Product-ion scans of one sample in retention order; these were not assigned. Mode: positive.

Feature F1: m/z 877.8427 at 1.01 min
877.847:100 875.362:24 863.588:18 863.345:17 874.586:15 679.459:13 825.550:13 723.489:12 874.845:11 569.377:11 875.088:11 665.448:10 841.568:10 563.382:10 678.454:10 841.321:10 871.600:10 505.335:9

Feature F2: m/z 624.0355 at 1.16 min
622.027:100 393.972:10 540.010:7 475.998:6 413.974:6 371.966:5 540.999:4 331.954:4 267.939:4 624.029:4 395.965:4 351.962:4 477.994:4 457.976:4 333.947:3 621.627:3 558.006:3 207.985:3

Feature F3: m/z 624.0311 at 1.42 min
622.029:100 540.005:19 393.967:8 558.012:7 477.990:7 413.979:6 351.964:6 624.028:5 415.974:5 433.977:5 475.992:4 331.949:4 457.980:4 373.969:4 455.987:4 622.117:3 186.968:3 245.938:3

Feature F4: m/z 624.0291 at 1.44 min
622.029:100 540.004:18 393.968:9 413.976:6 624.034:6 558.016:5 331.954:5 351.957:5 287.948:5 415.974:5 353.954:4 455.982:4 204.977:4 289.943:4 329.955:4 540.992:3 167.995:3 493.999:3

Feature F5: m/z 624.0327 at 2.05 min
622.030:100 540.004:11 477.984:6 558.012:5 455.982:5 475.992:5 413.971:4 393.972:4 290.925:3 349.966:3 352.952:3 246.918:3 415.975:3 123.997:3 267.941:3 289.938:3 274.930:2 265.939:2

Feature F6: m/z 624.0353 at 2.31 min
622.028:100 540.001:16 413.974:6 477.992:6 393.971:6 475.992:5 289.943:4 558.016:4 624.030:4 269.936:4 455.989:3 373.963:3 285.952:3 351.960:3 331.952:3 416.972:3 291.005:3 352.948:3

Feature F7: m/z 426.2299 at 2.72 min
426.229:100 408.216:21 224.109:20 409.223:15 424.206:9 324.157:8 197.119:8 390.200:7 231.051:7 184.070:7 294.151:7 306.152:7 156.095:7 406.202:7 236.115:6 135.079:6 140.053:6 267.160:5

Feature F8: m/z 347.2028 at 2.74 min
185.115:100 347.203:36 186.117:16 197.118:6 345.219:5 105.072:4 345.182:3 329.188:3 133.101:3 345.127:2 179.108:2

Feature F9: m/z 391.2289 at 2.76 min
391.227:100 197.118:27 389.211:18 149.021:17 161.093:13 140.053:11 135.116:8 317.139:8 335.147:8 105.074:8 313.168:8 198.120:7 179.107:7 138.035:7 203.071:6 164.108:6 187.114:5 376.195:5

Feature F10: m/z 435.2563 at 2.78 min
435.256:100 241.067:11 433.235:10 197.116:7 109.102:7 185.112:6 105.070:5 229.132:5 258.111:5 241.106:5 273.115:5 207.128:4 275.137:4 415.212:4 202.120:3 358.129:3 221.077:3 255.107:3

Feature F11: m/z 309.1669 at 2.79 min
309.167:100 307.150:35 291.161:13 105.071:12 109.065:9 250.153:9 188.048:8 293.178:8 289.185:7 151.113:6 307.198:6 139.075:6 133.067:6 140.902:5 251.104:5 275.110:5 211.130:5 180.102:5

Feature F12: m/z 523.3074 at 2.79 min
523.307:100 504.248:7 344.197:7 362.210:7 392.146:6 390.159:6 521.290:5 391.156:5 508.270:4 121.103:4 506.251:4 140.054:4 192.136:4 295.209:4 349.202:4 380.230:4 327.174:4 378.211:4

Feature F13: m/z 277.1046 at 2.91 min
277.105:100 257.129:72 258.117:23 242.104:15 229.132:14 228.088:13 188.051:13 200.092:12 214.109:12 186.116:10 227.081:10 243.104:10 259.115:10 159.119:9 241.096:9 213.066:8 200.160:8 197.081:7

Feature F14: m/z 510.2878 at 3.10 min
510.287:100 378.245:43 362.213:25 508.272:20 376.232:19 140.053:15 394.239:14 358.221:14 145.103:13 349.200:12 360.236:12 379.252:12 374.218:10 507.349:10 105.067:9 328.205:9 152.051:9 151.057:8

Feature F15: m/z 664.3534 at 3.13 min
299.197:100 214.144:55 664.353:51 460.281:44 271.201:16 300.199:13 461.284:11 168.102:11 186.113:10 215.147:8 293.186:8 214.107:7 216.101:6 301.201:3 462.286:2 158.117:2 134.095:2

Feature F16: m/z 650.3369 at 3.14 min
285.180:100 446.265:85 650.335:54 200.128:41 134.097:33 279.171:27 257.186:26 447.267:24 277.180:18 286.184:17 315.170:16 214.145:16 349.199:15 168.100:12 216.104:10 299.196:9 280.172:8 186.111:7

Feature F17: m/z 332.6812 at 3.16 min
186.113:100 188.053:61 134.097:54 332.680:50 168.102:35 299.196:34 205.080:24 158.118:23 132.102:11 187.116:9 140.107:7 189.056:7 214.144:6 293.186:6 300.199:5 162.091:5 135.099:5 271.201:4

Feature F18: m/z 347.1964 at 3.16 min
188.051:100 213.130:82 331.190:80 145.102:73 313.173:68 345.219:63 187.110:61 189.053:61 133.101:57 134.099:57 210.186:56 345.162:54 155.067:53 161.101:50 211.136:50 119.087:49 131.088:48 243.138:48

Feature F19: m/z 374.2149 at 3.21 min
358.219:100 374.214:42 359.223:26 218.117:14 274.161:14 186.113:13 372.213:13 105.068:11 326.198:10 140.054:8 341.201:8 107.086:8 177.129:8 215.109:6 206.092:6 332.680:6 238.172:6 119.083:6

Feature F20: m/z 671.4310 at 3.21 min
340.261:100 453.343:38 227.175:27 100.112:25 341.265:18 454.345:15 199.180:9 349.199:9 114.091:9 196.133:8 228.176:8 342.268:5 142.086:4 354.273:4 401.184:4 244.138:4 127.102:4 295.198:3

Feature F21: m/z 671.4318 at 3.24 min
340.261:100 453.345:56 341.263:31 100.112:20 185.165:12 454.347:12 213.160:12 210.149:10 342.265:3

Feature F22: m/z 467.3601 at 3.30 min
387.215:100 467.360:28 388.218:19 100.113:15 354.274:10 210.153:9 193.014:7 389.223:6 183.116:5 447.139:5 188.055:5 91.054:5 167.070:4 451.228:4 155.068:4 355.281:4 227.171:3 206.096:3

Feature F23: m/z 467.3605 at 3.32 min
387.214:100 388.217:35 467.357:22 100.114:22 210.147:18 354.276:7 188.055:6 101.117:6 451.233:6 147.120:6 376.231:6 465.239:6 107.086:4 199.144:4 135.096:4 199.178:4 109.099:4

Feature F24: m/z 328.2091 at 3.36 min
328.210:100 172.170:55 171.119:12 313.183:11 129.075:8 133.097:8 116.103:8 189.129:7 121.067:7 273.192:7 274.188:5 105.068:5 269.157:5 183.117:4 188.055:4

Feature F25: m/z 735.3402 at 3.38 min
671.343:100 735.340:55 672.347:52 158.117:20 597.270:17 371.185:17 673.349:14 387.220:14 168.102:13 347.223:12 367.242:12 375.217:11 672.417:11 204.121:11 497.218:10 732.419:10 349.233:10 532.298:9

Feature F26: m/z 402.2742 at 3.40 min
400.247:100 158.155:80 141.074:53 319.165:46 109.102:45 119.085:43 192.047:39 208.075:39 388.193:38 350.212:37 161.095:36 180.091:34 286.128:31 163.115:30 332.130:30 105.069:29 265.106:29 341.171:29

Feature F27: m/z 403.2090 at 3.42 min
403.210:100 356.168:24 304.134:23 145.099:19 152.051:15 208.078:13 374.179:12 388.194:12 338.159:9 154.068:8 178.068:8 401.246:8 286.126:7 153.062:7 322.147:7 161.095:6 188.056:5 280.216:5

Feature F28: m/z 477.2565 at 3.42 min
477.258:100 361.210:30 475.269:13 182.154:12 347.219:11 123.038:8 227.100:7 131.084:7 147.081:7 191.067:7 348.219:7 363.208:7 459.178:7 317.171:6 265.105:6 339.221:6 416.321:6 128.062:6

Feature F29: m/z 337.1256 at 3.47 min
335.185:100 337.126:39 303.160:7 289.143:5 219.171:5 221.118:5 149.095:4 145.101:4 125.059:4 271.132:4 153.055:4 139.038:3 151.110:3 123.081:3 168.078:3 117.069:3 207.100:3 159.082:3

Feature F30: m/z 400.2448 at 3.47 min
400.245:100 131.084:11 161.131:10 147.122:9 398.265:9 133.099:9 161.096:8 121.065:8 151.072:8 149.095:7 134.098:7 137.091:7 262.128:7 321.168:7 135.079:6 145.098:6 109.065:6 175.109:6

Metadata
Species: Cyanobacteria
Acquired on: maXis
Study: Cyanobacteria Plate 32 33 34
Repository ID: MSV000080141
